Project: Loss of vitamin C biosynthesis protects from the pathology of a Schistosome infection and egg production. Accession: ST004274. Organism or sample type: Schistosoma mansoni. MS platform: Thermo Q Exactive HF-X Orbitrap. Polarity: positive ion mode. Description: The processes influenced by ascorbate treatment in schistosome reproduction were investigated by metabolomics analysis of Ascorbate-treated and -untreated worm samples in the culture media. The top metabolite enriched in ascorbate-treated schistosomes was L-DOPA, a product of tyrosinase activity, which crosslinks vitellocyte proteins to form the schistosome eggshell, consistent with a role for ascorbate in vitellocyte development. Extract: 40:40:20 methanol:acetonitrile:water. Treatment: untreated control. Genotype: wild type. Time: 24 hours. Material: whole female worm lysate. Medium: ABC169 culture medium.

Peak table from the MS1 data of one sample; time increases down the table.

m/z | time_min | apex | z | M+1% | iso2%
128.081 | 9.60 | 4.7e4 | - | - | -
97.028 | 9.62 | 2.1e5 | - | - | -
201.983 | 9.62 | 2.0e5 | - | - | -
156.080 | 9.62 | 1.8e5 | - | - | -
72.081 | 9.62 | 8.3e4 | - | - | -
251.069 | 9.62 | 5.3e4 | - | - | -
364.064 | 9.64 | 6.7e5 | - | - | -
305.000 | 9.64 | 1.8e5 | - | - | -
144.927 | 9.64 | 1.7e5 | - | - | -
422.034 | 9.64 | 1.5e5 | - | - | -
386.046 | 9.64 | 1.2e5 | - | - | -
292.635 | 9.64 | 1.1e5 | - | - | -
611.024 | 9.64 | 1.0e5 | - | - | -
179.063 | 9.64 | 7.5e4 | - | - | -
105.074 | 9.64 | 7.0e4 | - | - | -
626.998 | 9.64 | 4.6e4 | - | - | -
405.008 | 9.66 | 8.8e5 | 1 | 10 | -
98.984 | 9.66 | 4.0e5 | - | - | -
243.026 | 9.66 | 2.1e5 | - | - | -
426.990 | 9.66 | 1.8e5 | - | - | -
140.010 | 9.66 | 1.1e5 | - | - | -
465.142 | 9.66 | 5.7e4 | - | - | -
227.060 | 9.66 | 5.4e4 | - | - | -
127.039 | 9.68 | 7.6e5 | - | - | -
283.018 | 9.68 | 6.1e5 | - | - | -
225.015 | 9.68 | 5.6e5 | - | - | -
278.062 | 9.68 | 3.3e5 | - | - | -
207.005 | 9.68 | 2.5e5 | - | - | -
584.086 | 9.68 | 2.3e5 | - | - | -
261.036 | 9.68 | 2.2e5 | - | - | -
298.992 | 9.68 | 1.2e5 | - | - | -
99.044 | 9.68 | 6.2e4 | - | - | -
375.158 | 9.68 | 5.6e4 | - | - | -
147.076 | 9.70 | 1.8e6 | - | - | -
104.107 | 9.70 | 1.7e6 | - | - | -
258.109 | 9.70 | 1.1e6 | - | - | -
239.105 | 9.70 | 9.1e5 | - | - | -
538.125 | 9.70 | 3.4e5 | 1 | 27 | 12
152.056 | 9.70 | 2.5e5 | - | - | -
132.076 | 9.70 | 2.4e5 | - | - | -
589.041 | 9.70 | 1.8e5 | - | - | -
128.953 | 9.70 | 1.7e5 | - | - | -
159.112 | 9.70 | 1.6e5 | - | - | -
320.974 | 9.70 | 1.5e5 | - | - | -
272.017 | 9.70 | 1.2e5 | - | - | -
180.903 | 9.70 | 1.0e5 | - | - | -
175.118 | 9.70 | 9.4e4 | - | - | -
560.107 | 9.70 | 9.3e4 | - | - | -
279.092 | 9.70 | 9.1e4 | - | - | -
772.271 | 9.70 | 6.9e4 | - | - | -
164.091 | 9.70 | 5.9e4 | - | - | -
605.016 | 9.70 | 5.8e4 | - | - | -
452.320 | 9.70 | 5.7e4 | - | - | -
105.070 | 9.70 | 5.0e4 | - | - | -
122.056 | 9.70 | 4.5e4 | - | - | -
190.049 | 9.72 | 7.2e4 | - | - | -
346.046 | 9.72 | 6.9e4 | - | - | -
94.929 | 9.72 | 6.6e4 | - | - | -
190.107 | 9.72 | 6.3e4 | - | - | -
782.567 | 9.72 | 6.0e4 | - | - | -
362.166 | 9.74 | 8.2e4 | - | - | -
188.092 | 9.74 | 5.9e4 | - | - | -
212.102 | 9.76 | 1.9e5 | - | - | -
373.228 | 9.76 | 8.0e4 | - | - | -
155.081 | 9.76 | 7.6e4 | - | - | -
257.148 | 9.76 | 7.0e4 | - | - | -
251.053 | 9.76 | 6.8e4 | - | - | -
348.139 | 9.76 | 5.7e4 | - | - | -
72.044 | 9.78 | 8.0e4 | - | - | -
284.221 | 9.79 | 6.7e4 | - | - | -
236.149 | 9.79 | 4.5e4 | - | - | -
546.398 | 9.81 | 1.9e5 | - | - | -
194.084 | 9.81 | 1.7e5 | - | - | -
195.122 | 9.81 | 1.1e5 | - | - | -
121.064 | 9.81 | 1.0e5 | - | - | -
391.283 | 9.81 | 7.9e4 | - | - | -
755.005 | 9.81 | 7.2e4 | - | - | -
157.097 | 9.81 | 7.0e4 | - | - | -
151.086 | 9.81 | 6.7e4 | - | - | -
171.076 | 9.81 | 4.8e4 | - | - | -
248.009 | 9.83 | 2.4e6 | 1 | 2 | 4
277.102 | 9.83 | 2.3e5 | - | - | -
269.991 | 9.83 | 1.7e5 | - | - | -
589.908 | 9.83 | 1.4e5 | - | - | -
951.052 | 9.83 | 1.4e5 | - | - | -
178.122 | 9.83 | 1.1e5 | - | - | -
698.252 | 9.83 | 8.9e4 | - | - | -
546.961 | 9.83 | 8.9e4 | - | - | -
149.070 | 9.83 | 7.8e4 | - | - | -
168.068 | 9.83 | 7.7e4 | - | - | -
382.043 | 9.83 | 7.2e4 | - | - | -
212.114 | 9.83 | 6.3e4 | - | - | -
567.927 | 9.85 | 3.7e5 | - | - | -
551.965 | 9.85 | 2.3e5 | - | - | -
94.045 | 9.85 | 1.1e5 | - | - | -
671.911 | 9.85 | 6.2e4 | - | - | -
180.086 | 9.85 | 6.0e4 | - | - | -
212.089 | 9.87 | 2.9e5 | - | - | -
627.947 | 9.87 | 1.7e5 | - | - | -
208.169 | 9.87 | 1.3e5 | - | - | -
567.968 | 9.87 | 8.6e4 | - | - | -
320.108 | 9.87 | 8.5e4 | - | - | -
194.081 | 9.87 | 7.9e4 | - | - | -
152.070 | 9.87 | 7.5e4 | - | - | -
269.106 | 9.87 | 6.8e4 | - | - | -
118.065 | 9.89 | 1.1e5 | - | - | -
193.133 | 9.89 | 8.8e4 | - | - | -
573.999 | 9.89 | 6.2e4 | - | - | -
123.080 | 9.89 | 5.8e4 | - | - | -
810.598 | 9.89 | 5.6e4 | - | - | -
529.982 | 9.91 | 1.5e6 | - | - | -
545.958 | 9.91 | 5.5e5 | - | - | -
175.144 | 9.91 | 3.6e5 | - | - | -
627.198 | 9.91 | 2.7e5 | 1 | 29 | -
183.061 | 9.91 | 2.4e5 | - | - | -
508.218 | 9.91 | 1.4e5 | - | - | -
573.934 | 9.91 | 1.2e5 | - | - | -
124.024 | 9.91 | 1.1e5 | - | - | -
373.097 | 9.91 | 1.0e5 | - | - | -
611.975 | 9.91 | 9.1e4 | - | - | -
533.998 | 9.91 | 8.5e4 | - | - | -
569.925 | 9.91 | 8.3e4 | - | - | -
365.206 | 9.91 | 8.2e4 | - | - | -
560.924 | 9.91 | 7.8e4 | - | - | -
212.077 | 9.91 | 7.8e4 | - | - | -
169.097 | 9.91 | 7.6e4 | - | - | -
151.096 | 9.91 | 5.5e4 | - | - | -
551.953 | 9.93 | 1.0e6 | 1 | 23 | 16
263.087 | 9.93 | 4.2e5 | - | - | -
222.054 | 9.93 | 2.8e5 | - | - | -
507.985 | 9.93 | 2.4e5 | - | - | -
546.997 | 9.93 | 2.4e5 | 1 | 26 | -
199.038 | 9.93 | 2.1e5 | - | - | -
419.314 | 9.93 | 1.6e5 | - | - | -
154.004 | 9.93 | 1.6e5 | - | - | -
212.154 | 9.93 | 1.4e5 | - | - | -
372.100 | 9.93 | 1.4e5 | - | - | -
172.152 | 9.93 | 1.3e5 | - | - | -
248.058 | 9.93 | 1.0e5 | - | - | -
1036.968 | 9.95 | 5.0e5 | 1 | 47 | 31
429.087 | 9.95 | 3.9e5 | - | - | -
199.180 | 9.95 | 1.6e5 | - | - | -
568.929 | 9.95 | 9.6e4 | - | - | -
137.065 | 9.95 | 8.1e4 | - | - | -
160.060 | 9.95 | 7.0e4 | - | - | -
77.823 | 9.95 | 5.1e4 | - | - | -
1014.995 | 9.97 | 7.3e5 | 1 | 24 | -
586.974 | 9.97 | 7.2e5 | 1 | 13 | -
140.001 | 9.97 | 5.0e5 | - | - | -
589.007 | 9.97 | 4.3e5 | 1 | 33 | -
212.101 | 9.97 | 3.3e5 | - | - | -
377.129 | 9.97 | 3.1e5 | - | - | -
309.093 | 9.97 | 1.9e5 | - | - | -
410.025 | 9.97 | 1.8e5 | - | - | -
102.034 | 9.97 | 1.7e5 | - | - | -
225.388 | 9.97 | 1.7e5 | - | - | -
458.346 | 9.97 | 1.7e5 | - | - | -
601.950 | 9.97 | 1.1e5 | - | - | -
109.101 | 9.97 | 9.3e4 | - | - | -
433.330 | 9.97 | 9.1e4 | - | - | -
87.044 | 9.97 | 8.6e4 | - | - | -
239.148 | 9.97 | 8.5e4 | - | - | -
212.164 | 9.97 | 7.3e4 | - | - | -
212.111 | 9.97 | 7.2e4 | - | - | -
127.000 | 9.97 | 7.0e4 | - | - | -
310.086 | 9.97 | 5.9e4 | - | - | -
157.097 | 9.97 | 5.7e4 | - | - | -
77.813 | 9.97 | 4.8e4 | - | - | -
293.097 | 9.99 | 5.5e5 | - | - | -
206.077 | 9.99 | 2.6e5 | - | - | -
166.051 | 9.99 | 2.4e5 | - | - | -
507.790 | 9.99 | 1.5e5 | - | - | -
126.999 | 9.99 | 1.4e5 | - | - | -
414.320 | 9.99 | 1.4e5 | - | - | -
525.028 | 9.99 | 1.3e5 | - | - | -
383.216 | 9.99 | 1.2e5 | - | - | -
206.991 | 9.99 | 1.1e5 | - | - | -
213.093 | 9.99 | 1.1e5 | - | - | -
206.066 | 9.99 | 7.0e4 | - | - | -
591.980 | 9.99 | 6.9e4 | - | - | -
116.107 | 9.99 | 6.1e4 | - | - | -
217.081 | 9.99 | 5.7e4 | - | - | -
628.948 | 9.99 | 4.8e4 | - | - | -
204.994 | 10.01 | 1.8e5 | - | - | -
348.069 | 10.01 | 1.4e5 | - | - | -
145.133 | 10.01 | 1.1e5 | - | - | -
628.001 | 10.01 | 1.1e5 | - | - | -
196.003 | 10.01 | 1.0e5 | - | - | -
139.017 | 10.01 | 9.4e4 | - | - | -
208.990 | 10.01 | 7.7e4 | - | - | -
111.039 | 10.01 | 7.4e4 | - | - | -
340.080 | 10.01 | 7.1e4 | - | - | -
563.921 | 10.01 | 6.2e4 | - | - | -
132.121 | 10.01 | 6.1e4 | - | - | -
136.061 | 10.02 | 1.8e6 | - | - | -
669.076 | 10.02 | 1.2e5 | - | - | -
951.154 | 10.02 | 1.2e5 | - | - | -
194.153 | 10.02 | 9.2e4 | - | - | -
185.021 | 10.02 | 6.2e4 | - | - | -
147.076 | 10.04 | 2.3e6 | - | - | -
